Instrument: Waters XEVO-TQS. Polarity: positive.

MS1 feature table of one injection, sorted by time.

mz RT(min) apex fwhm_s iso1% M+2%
129.125 3.51 1.1e7 7 - -
610.329 3.51 9.9e6 14 - -
542.606 3.53 1.1e7 11 - -
268.626 3.53 9.9e6 12 - -
402.291 3.55 1.3e7 4 - -
542.542 3.56 1.2e7 17 - -
800.047 3.58 1.1e7 15 - -
402.163 3.62 1.3e7 17 - -
402.227 3.67 1.2e7 38 - -
542.478 3.69 1.3e7 79 - -
326.241 3.69 1.2e7 5 - -
326.433 3.69 1.1e7 14 - -
609.497 3.69 1.1e7 11 - -
144.555 3.70 1.1e7 5 - -
349.159 3.72 1.3e7 81 - -
799.727 3.72 1.2e7 14 - -
357.097 3.72 1.1e7 12 - -
128.741 3.72 1.1e7 10 - -
402.291 3.74 1.2e7 16 - -
542.094 3.74 1.2e7 25 - -
460.543 3.77 1.3e7 24 - -
757.355 3.77 1.1e7 24 - -
570.131 3.79 1.2e7 22 - -
799.855 3.81 1.3e7 25 - -
570.259 3.81 1.2e7 25 - -
570.195 3.81 1.1e7 29 - -
140.393 3.83 1.2e7 20 - -
487.877 3.85 1.2e7 32 - -
262.608 3.86 1.4e7 87 - -
305.692 3.86 1.1e7 23 - -
542.030 3.86 1.1e7 15 - -
144.555 3.88 1.2e7 46 - -
799.919 3.90 1.0e7 19 - -
570.323 3.92 1.1e7 8 - -
334.756 3.93 1.4e7 10 - -
348.839 3.93 1.1e7 36 - -
799.983 3.95 1.0e7 20 - -
262.544 3.97 1.3e7 51 - -
799.599 3.97 1.1e7 37 - -
145.195 3.99 1.4e7 140 - -
833.970 3.99 1.3e7 13 - -
833.714 3.99 1.2e7 10 - -
262.480 4.00 1.1e7 30 - -
402.227 4.04 1.2e7 24 - -
833.906 4.06 1.3e7 25 - -
800.047 4.07 1.3e7 10 - -
402.163 4.09 1.1e7 26 - -
542.414 4.11 1.3e7 19 - -
610.137 4.11 1.2e7 25 - -
460.287 4.11 1.2e7 11 - -
326.369 4.11 1.0e7 6 - -
263.184 4.13 1.4e7 56 - -
542.158 4.15 1.1e7 28 - -
570.323 4.15 1.1e7 20 - -
359.146 4.15 1.1e7 14 - -
348.839 4.18 1.1e7 10 - -
800.111 4.22 9.8e6 6 - -
610.201 4.25 1.2e7 16 - -
833.394 4.25 1.1e7 26 - -
834.034 4.27 1.1e7 8 - -
760.619 4.27 1.0e7 5 - -
570.131 4.29 1.3e7 11 - -
334.756 4.29 1.2e7 13 - -
686.371 4.29 1.2e7 14 - -
388.656 4.29 1.2e7 10 - -
348.967 4.30 1.3e7 31 - -
349.095 4.30 1.1e7 16 - -
800.175 4.30 1.1e7 17 - -
686.307 4.30 1.0e7 14 - -
349.223 4.32 1.0e7 15 - -
542.030 4.34 1.2e7 8 - -
402.419 4.34 1.0e7 5 - -
542.414 4.36 1.4e7 65 - -
800.047 4.36 1.2e7 23 - -
760.747 4.39 1.0e7 16 - -
833.650 4.43 1.2e7 11 - -
356.393 4.43 1.2e7 16 - -
402.355 4.43 1.1e7 14 - -
833.522 4.43 1.1e7 25 - -
348.903 4.46 1.1e7 7 - -
326.433 4.46 1.1e7 6 - -
402.099 4.48 1.3e7 21 - -
542.094 4.48 1.2e7 33 - -
833.778 4.50 1.1e7 12 - -
162.097 4.50 1.0e7 6 - -
760.875 4.50 9.9e6 7 - -
348.967 4.52 1.1e7 16 - -
250.701 4.52 1.1e7 14 - -
460.031 4.53 1.2e7 41 - -
460.415 4.53 1.2e7 34 - -
250.893 4.53 1.1e7 20 - -
609.625 4.55 1.2e7 14 - -
387.760 4.55 1.2e7 18 - -
181.367 4.57 1.3e7 101 - -
305.692 4.57 1.2e7 23 - -
460.223 4.60 1.2e7 6 - -
402.355 4.60 1.2e7 32 - -
356.393 4.60 1.1e7 11 - -
251.085 4.60 1.1e7 13 - -
128.805 4.62 1.5e7 71 - -
